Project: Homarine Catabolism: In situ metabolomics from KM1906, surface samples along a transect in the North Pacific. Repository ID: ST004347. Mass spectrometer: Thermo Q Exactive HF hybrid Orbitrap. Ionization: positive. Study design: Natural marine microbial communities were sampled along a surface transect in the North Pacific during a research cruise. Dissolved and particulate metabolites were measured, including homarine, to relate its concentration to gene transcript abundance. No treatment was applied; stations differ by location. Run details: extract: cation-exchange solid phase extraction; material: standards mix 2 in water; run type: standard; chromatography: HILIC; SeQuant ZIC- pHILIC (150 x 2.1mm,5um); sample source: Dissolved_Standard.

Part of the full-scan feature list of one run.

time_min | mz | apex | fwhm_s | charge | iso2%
18.56 | 175.119 | 9.7e4 | 43 | - | -
18.56 | 87.067 | 2.5e4 | 103 | - | -
18.58 | 64.016 | 1.7e5 | 17 | - | -
18.59 | 234.116 | 2.0e4 | 43 | - | -
18.61 | 474.894 | 5.0e4 | 55 | - | -
18.61 | 469.938 | 2.9e4 | 44 | - | -
18.61 | 379.901 | 2.2e4 | 16 | - | -
18.63 | 396.916 | 9.6e4 | 96 | - | -
18.63 | 234.185 | 3.0e4 | 11 | - | -
18.63 | 358.985 | 2.4e4 | 59 | - | -
18.63 | 198.149 | 2.3e4 | 111 | - | -
18.63 | 85.077 | 2.3e4 | 11 | - | -
18.64 | 309.041 | 3.1e4 | 52 | - | -
18.64 | 313.983 | 2.7e4 | 66 | - | -
18.67 | 172.133 | 2.2e4 | 84 | - | -
18.69 | 362.929 | 2.3e4 | 49 | - | -
18.69 | 277.958 | 2.1e4 | 6 | - | -
18.70 | 482.837 | 2.0e4 | 82 | - | -
18.72 | 208.934 | 4.7e4 | 50 | - | -
18.72 | 318.900 | 2.0e4 | 29 | - | -
18.72 | 170.154 | 2.0e4 | 21 | - | -
18.73 | 478.865 | 3.2e4 | 95 | - | -
18.73 | 261.121 | 2.4e4 | 76 | - | -
18.75 | 322.910 | 7.0e4 | 91 | - | -
18.75 | 397.915 | 2.6e4 | 46 | - | -
18.75 | 340.882 | 2.4e4 | 106 | - | -
18.75 | 447.347 | 2.0e4 | 16 | - | -
18.76 | 304.900 | 3.5e4 | 6 | - | -
18.76 | 155.107 | 2.2e4 | 100 | - | -
18.76 | 213.278 | 2.1e4 | 65 | - | -
18.80 | 400.887 | 1.5e5 | 159 | 1 | -
18.80 | 181.122 | 2.1e4 | 111 | - | -
18.81 | 344.892 | 2.4e4 | 97 | - | -
18.81 | 336.105 | 2.2e4 | 11 | - | -
18.84 | 227.227 | 2.3e4 | 7 | - | -
18.86 | 95.061 | 9.3e4 | 17 | - | -
18.86 | 96.056 | 7.4e4 | 12 | - | -
18.86 | 69.045 | 4.8e4 | 11 | - | -
18.86 | 84.056 | 4.5e4 | 23 | - | -
18.86 | 97.051 | 3.6e4 | 9 | - | -
18.86 | 212.165 | 2.0e4 | 58 | - | -
18.87 | 70.066 | 1.2e5 | 17 | - | -
18.87 | 77.039 | 7.4e4 | 31 | - | -
18.87 | 97.040 | 7.1e4 | 15 | - | -
18.87 | 85.051 | 6.3e4 | 18 | - | -
18.87 | 256.264 | 5.9e4 | 95 | - | -
18.87 | 120.056 | 4.8e4 | 17 | - | -
18.87 | 86.097 | 2.9e4 | 16 | - | -
18.87 | 290.009 | 2.4e4 | 91 | - | -
18.87 | 135.067 | 2.3e4 | 19 | - | -
18.87 | 369.135 | 2.0e4 | 21 | - | -
18.89 | 280.900 | 2.2e4 | 116 | - | -
18.89 | 102.055 | 2.1e4 | 136 | - | -
18.89 | 420.332 | 2.1e4 | 18 | - | -
18.90 | 220.925 | 6.3e4 | 156 | - | -
18.90 | 200.968 | 2.4e4 | 74 | - | -
18.90 | 103.087 | 2.1e4 | 6 | - | -
18.90 | 335.978 | 2.1e4 | 20 | - | -
18.90 | 122.060 | 2.0e4 | 10 | - | -
18.92 | 70.041 | 2.4e4 | 22 | - | -
18.93 | 124.040 | 3.1e4 | 24 | - | -
18.93 | 261.143 | 2.7e4 | 81 | - | -
18.93 | 102.067 | 2.5e4 | 40 | - | -
18.93 | 190.050 | 2.4e4 | 7 | - | -
18.93 | 127.087 | 2.2e4 | 18 | - | -
18.95 | 178.986 | 2.9e4 | 95 | - | -
18.95 | 352.937 | 2.1e4 | 7 | - | -
18.96 | 67.042 | 2.1e4 | 22 | - | -
18.98 | 382.877 | 4.2e4 | 82 | - | -
18.98 | 313.996 | 2.2e4 | 84 | - | -
18.98 | 419.893 | 2.1e4 | 18 | - | -
18.99 | 167.154 | 2.4e4 | 31 | - | -
18.99 | 126.066 | 2.3e4 | 64 | - | -
18.99 | 164.971 | 2.0e4 | 145 | - | -
19.01 | 260.151 | 6.7e4 | 58 | - | -
19.01 | 300.885 | 6.2e4 | 176 | - | -
19.01 | 324.077 | 4.8e4 | 44 | - | -
19.01 | 274.894 | 2.2e4 | 42 | - | -
19.03 | 153.091 | 2.6e4 | 24 | - | -
19.03 | 227.224 | 2.2e4 | 38 | - | -
19.04 | 169.122 | 2.3e4 | 112 | - | -
19.06 | 280.162 | 2.0e4 | 15 | - | -
19.07 | 395.920 | 2.9e4 | 74 | - | -
19.07 | 232.114 | 2.7e4 | 91 | - | -
19.09 | 357.927 | 2.0e4 | 10 | - | -
19.12 | 198.185 | 2.8e4 | 19 | - | -
19.12 | 378.862 | 2.7e4 | 92 | - | -
19.12 | 143.107 | 2.1e4 | 73 | - | -
19.12 | 151.097 | 2.0e4 | 34 | - | -
19.15 | 139.988 | 3.0e4 | 125 | - | -
19.15 | 128.107 | 2.5e4 | 27 | - | -
19.18 | 356.881 | 4.0e4 | 88 | - | -
19.18 | 234.115 | 2.8e4 | 18 | - | -
19.18 | 124.097 | 2.1e4 | 6 | - | -
19.18 | 275.928 | 2.1e4 | 66 | - | -
19.21 | 338.870 | 2.2e4 | 54 | - | -
19.23 | 60.045 | 1.3e5 | 218 | - | -
19.23 | 142.939 | 3.1e4 | 99 | - | -
19.23 | 462.147 | 3.0e4 | 24 | - | -
19.23 | 359.988 | 2.5e4 | 114 | - | -
